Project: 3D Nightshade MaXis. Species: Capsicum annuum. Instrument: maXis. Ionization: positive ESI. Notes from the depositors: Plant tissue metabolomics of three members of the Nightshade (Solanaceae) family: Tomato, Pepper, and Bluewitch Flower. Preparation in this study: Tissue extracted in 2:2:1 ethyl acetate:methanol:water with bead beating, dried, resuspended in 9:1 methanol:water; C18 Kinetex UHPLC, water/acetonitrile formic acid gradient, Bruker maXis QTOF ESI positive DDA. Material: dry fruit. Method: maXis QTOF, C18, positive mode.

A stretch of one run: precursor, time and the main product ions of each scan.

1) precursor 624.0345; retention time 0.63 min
x=393.9709 | intensity=65
x=475.9930 | intensity=41
x=477.9866 | intensity=60
x=540.0048 | intensity=154
x=558.0161 | intensity=81
x=622.0297 | intensity=1000

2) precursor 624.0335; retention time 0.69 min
x=475.9966 | intensity=49
x=477.9887 | intensity=48
x=540.0057 | intensity=149
x=558.0182 | intensity=70
x=622.0293 | intensity=1000

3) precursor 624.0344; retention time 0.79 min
x=477.9867 | intensity=54
x=540.0048 | intensity=118
x=558.0135 | intensity=44
x=622.0283 | intensity=1000

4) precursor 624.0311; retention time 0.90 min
x=477.9883 | intensity=98
x=540.0063 | intensity=144
x=558.0178 | intensity=62
x=622.0290 | intensity=1000
x=624.0323 | intensity=57

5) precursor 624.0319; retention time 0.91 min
x=455.9860 | intensity=43
x=477.9878 | intensity=62
x=540.0046 | intensity=129
x=558.0148 | intensity=72
x=622.0290 | intensity=1000

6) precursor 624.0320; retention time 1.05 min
x=393.9689 | intensity=43
x=475.9952 | intensity=41
x=477.9895 | intensity=58
x=540.0054 | intensity=124
x=558.0157 | intensity=67
x=622.0294 | intensity=1000

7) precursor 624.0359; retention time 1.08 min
x=477.9898 | intensity=66
x=540.0052 | intensity=166
x=558.0151 | intensity=64
x=622.0296 | intensity=1000

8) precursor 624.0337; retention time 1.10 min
x=393.9696 | intensity=42
x=455.9910 | intensity=44
x=475.9924 | intensity=45
x=477.9897 | intensity=69
x=540.0057 | intensity=174
x=558.0172 | intensity=44
x=622.0288 | intensity=1000

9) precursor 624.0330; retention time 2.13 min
x=393.9722 | intensity=53
x=413.9763 | intensity=47
x=477.9875 | intensity=71
x=540.0070 | intensity=188
x=558.0127 | intensity=42
x=622.0284 | intensity=1000

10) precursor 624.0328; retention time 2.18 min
x=455.9878 | intensity=53
x=477.9885 | intensity=46
x=540.0053 | intensity=129
x=558.0168 | intensity=47
x=622.0286 | intensity=1000

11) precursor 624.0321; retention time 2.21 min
x=393.9703 | intensity=60
x=455.9852 | intensity=44
x=475.9935 | intensity=63
x=477.9878 | intensity=87
x=540.0064 | intensity=133
x=558.0155 | intensity=59
x=622.0281 | intensity=1000

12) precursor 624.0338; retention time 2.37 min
x=393.9705 | intensity=56
x=413.9751 | intensity=40
x=475.9936 | intensity=42
x=477.9901 | intensity=77
x=540.0046 | intensity=201
x=558.0142 | intensity=47
x=622.0291 | intensity=1000

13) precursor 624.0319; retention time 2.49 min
x=393.9690 | intensity=62
x=413.9753 | intensity=45
x=477.9872 | intensity=88
x=540.0051 | intensity=135
x=558.0153 | intensity=52
x=622.0288 | intensity=1000

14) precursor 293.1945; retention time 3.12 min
x=193.1223 | intensity=175
x=194.0855 | intensity=758
x=207.1278 | intensity=134
x=211.1285 | intensity=225
x=212.0969 | intensity=858
x=213.0992 | intensity=138
x=230.1061 | intensity=1000
x=231.1102 | intensity=151
x=239.1059 | intensity=215
x=248.1156 | intensity=380

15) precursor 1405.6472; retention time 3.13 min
x=145.0497 | intensity=354
x=163.0606 | intensity=471
x=271.2064 | intensity=193
x=289.2159 | intensity=1000
x=290.2194 | intensity=185
x=325.1132 | intensity=333
x=433.3301 | intensity=370
x=434.3307 | intensity=106
x=451.2678 | intensity=128
x=595.3817 | intensity=152

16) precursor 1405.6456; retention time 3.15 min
x=127.0406 | intensity=115
x=145.0502 | intensity=322
x=163.0605 | intensity=413
x=271.2063 | intensity=154
x=289.2157 | intensity=1000
x=290.2191 | intensity=204
x=325.1145 | intensity=287
x=433.3291 | intensity=396
x=451.2698 | intensity=138
x=595.3811 | intensity=283

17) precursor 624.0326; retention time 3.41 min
x=455.9851 | intensity=44
x=475.9931 | intensity=44
x=477.9907 | intensity=112
x=540.0047 | intensity=135
x=558.0187 | intensity=53
x=622.0287 | intensity=1000

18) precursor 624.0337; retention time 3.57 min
x=393.9714 | intensity=55
x=455.9837 | intensity=42
x=475.9898 | intensity=61
x=477.9906 | intensity=52
x=540.0033 | intensity=159
x=558.0176 | intensity=48
x=622.0287 | intensity=1000

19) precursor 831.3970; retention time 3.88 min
x=137.0715 | intensity=78
x=199.1263 | intensity=85
x=222.1573 | intensity=77
x=250.1550 | intensity=1000
x=251.1566 | intensity=266
x=310.1920 | intensity=96
x=338.1843 | intensity=109
x=339.1899 | intensity=78
x=356.1970 | intensity=106
x=829.3823 | intensity=101

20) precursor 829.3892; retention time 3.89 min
x=137.0705 | intensity=120
x=146.0599 | intensity=95
x=250.1557 | intensity=1000
x=251.1570 | intensity=177
x=310.1902 | intensity=138
x=311.1945 | intensity=66
x=338.1869 | intensity=142
x=356.1971 | intensity=79
x=365.1020 | intensity=64
x=829.3841 | intensity=77

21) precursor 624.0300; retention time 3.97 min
x=393.9679 | intensity=53
x=475.9937 | intensity=47
x=477.9893 | intensity=72
x=540.0045 | intensity=166
x=558.0154 | intensity=80
x=622.0289 | intensity=1000

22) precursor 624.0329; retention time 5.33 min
x=475.9944 | intensity=60
x=477.9891 | intensity=61
x=540.0039 | intensity=135
x=558.0187 | intensity=43
x=622.0291 | intensity=1000

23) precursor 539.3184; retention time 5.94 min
x=267.1534 | intensity=40
x=537.3411 | intensity=54
x=539.3192 | intensity=1000

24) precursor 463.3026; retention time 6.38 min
x=337.1601 | intensity=40
x=463.3028 | intensity=1000

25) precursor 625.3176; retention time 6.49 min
x=191.1073 | intensity=155
x=251.1253 | intensity=64
x=371.1728 | intensity=97
x=415.9719 | intensity=65
x=475.9938 | intensity=78
x=477.9928 | intensity=61
x=540.0045 | intensity=158
x=622.0296 | intensity=1000
x=623.0311 | intensity=387
x=625.3143 | intensity=109

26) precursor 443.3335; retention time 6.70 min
x=181.1201 | intensity=72
x=182.1243 | intensity=45
x=208.1330 | intensity=87
x=226.1448 | intensity=105
x=279.1599 | intensity=66
x=443.3337 | intensity=1000

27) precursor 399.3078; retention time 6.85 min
x=285.1099 | intensity=46
x=397.2339 | intensity=186
x=399.3076 | intensity=1000

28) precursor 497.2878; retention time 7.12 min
x=185.0819 | intensity=93
x=495.2899 | intensity=202
x=497.2887 | intensity=1000

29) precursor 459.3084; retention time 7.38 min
x=457.3517 | intensity=104
x=459.3075 | intensity=1000

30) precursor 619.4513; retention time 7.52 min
x=274.9338 | intensity=161
x=331.9502 | intensity=142
x=351.9583 | intensity=174
x=393.9682 | intensity=216
x=455.9871 | intensity=303
x=475.9959 | intensity=232
x=477.9852 | intensity=257
x=540.0055 | intensity=1000
x=541.0080 | intensity=176
x=558.0161 | intensity=285

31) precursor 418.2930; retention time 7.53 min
x=306.1682 | intensity=138
x=307.1723 | intensity=53
x=416.2758 | intensity=54
x=418.2927 | intensity=1000

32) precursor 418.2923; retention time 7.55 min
x=304.1540 | intensity=45
x=305.1598 | intensity=33
x=306.1661 | intensity=133
x=307.1685 | intensity=47
x=416.2787 | intensity=53
x=418.2924 | intensity=1000

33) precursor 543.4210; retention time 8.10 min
x=139.0771 | intensity=92
x=156.0688 | intensity=105
x=183.0648 | intensity=204
x=185.0800 | intensity=129
x=240.1217 | intensity=116
x=258.1333 | intensity=131
x=370.2585 | intensity=126
x=482.3817 | intensity=163
x=483.3878 | intensity=91
x=543.4236 | intensity=1000

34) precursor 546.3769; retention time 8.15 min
x=167.0697 | intensity=79
x=183.0640 | intensity=151
x=185.0816 | intensity=207
x=434.2505 | intensity=140
x=435.2504 | intensity=104
x=489.3198 | intensity=78
x=543.4233 | intensity=180
x=544.3589 | intensity=216
x=544.4264 | intensity=185
x=546.3752 | intensity=1000

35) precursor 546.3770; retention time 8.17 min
x=165.0548 | intensity=85
x=183.0647 | intensity=263
x=185.0807 | intensity=82
x=434.2496 | intensity=153
x=489.3163 | intensity=83
x=490.3181 | intensity=107
x=543.4236 | intensity=107
x=544.3608 | intensity=218
x=544.4258 | intensity=141
x=546.3758 | intensity=1000

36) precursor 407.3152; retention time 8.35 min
x=107.0855 | intensity=105
x=133.1028 | intensity=299
x=134.1053 | intensity=72
x=135.1185 | intensity=95
x=137.0597 | intensity=60
x=161.0970 | intensity=278
x=162.0996 | intensity=51
x=179.1069 | intensity=1000
x=180.1107 | intensity=170
x=197.1195 | intensity=79

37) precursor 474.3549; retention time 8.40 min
x=155.0683 | intensity=20
x=197.0826 | intensity=16
x=250.1069 | intensity=41
x=362.2303 | intensity=174
x=363.2317 | intensity=40
x=471.3715 | intensity=40
x=474.3551 | intensity=1000

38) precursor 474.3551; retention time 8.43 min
x=250.1073 | intensity=37
x=305.1307 | intensity=42
x=360.2153 | intensity=34
x=361.1927 | intensity=132
x=362.2285 | intensity=265
x=363.2337 | intensity=39
x=364.2375 | intensity=29
x=471.3640 | intensity=26
x=472.3385 | intensity=90
x=474.3544 | intensity=1000

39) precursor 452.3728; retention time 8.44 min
x=136.1123 | intensity=82
x=150.0909 | intensity=77
x=164.1065 | intensity=85
x=182.1178 | intensity=93
x=189.0142 | intensity=69
x=210.1122 | intensity=166
x=228.1213 | intensity=79
x=301.1417 | intensity=209
x=413.2651 | intensity=1000
x=414.2693 | intensity=188

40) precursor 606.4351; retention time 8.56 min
x=190.1252 | intensity=195
x=217.1223 | intensity=302
x=235.1340 | intensity=383
x=258.1482 | intensity=632
x=276.1590 | intensity=1000
x=277.1597 | intensity=257
x=322.1645 | intensity=530
x=336.1821 | intensity=547
x=434.2891 | intensity=308
x=606.4363 | intensity=474

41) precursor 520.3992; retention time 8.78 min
x=149.0980 | intensity=83
x=190.1243 | intensity=96
x=191.1071 | intensity=172
x=232.1322 | intensity=125
x=250.1442 | intensity=1000
x=251.1470 | intensity=153
x=278.1379 | intensity=344
x=296.1480 | intensity=165
x=408.2764 | intensity=139
x=520.3995 | intensity=707

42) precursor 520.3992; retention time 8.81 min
x=149.0957 | intensity=80
x=190.1234 | intensity=78
x=191.1077 | intensity=238
x=232.1326 | intensity=138
x=250.1440 | intensity=1000
x=251.1475 | intensity=174
x=278.1378 | intensity=314
x=296.1492 | intensity=168
x=408.2747 | intensity=146
x=520.3983 | intensity=772

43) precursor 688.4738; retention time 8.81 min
x=244.1343 | intensity=106
x=251.0919 | intensity=144
x=262.1452 | intensity=77
x=308.1487 | intensity=286
x=516.3290 | intensity=230
x=517.3330 | intensity=102
x=628.4528 | intensity=404
x=629.4500 | intensity=164
x=686.4621 | intensity=157
x=688.4731 | intensity=1000

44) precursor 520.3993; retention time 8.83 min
x=149.0970 | intensity=68
x=191.1071 | intensity=169
x=209.1179 | intensity=54
x=232.1334 | intensity=131
x=250.1447 | intensity=1000
x=251.1483 | intensity=122
x=278.1388 | intensity=209
x=296.1483 | intensity=131
x=408.2731 | intensity=146
x=520.3987 | intensity=506

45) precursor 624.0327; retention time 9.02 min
x=413.9795 | intensity=49
x=455.9818 | intensity=46
x=475.9956 | intensity=48
x=477.9894 | intensity=69
x=540.0044 | intensity=170
x=558.0181 | intensity=67
x=622.0294 | intensity=1000
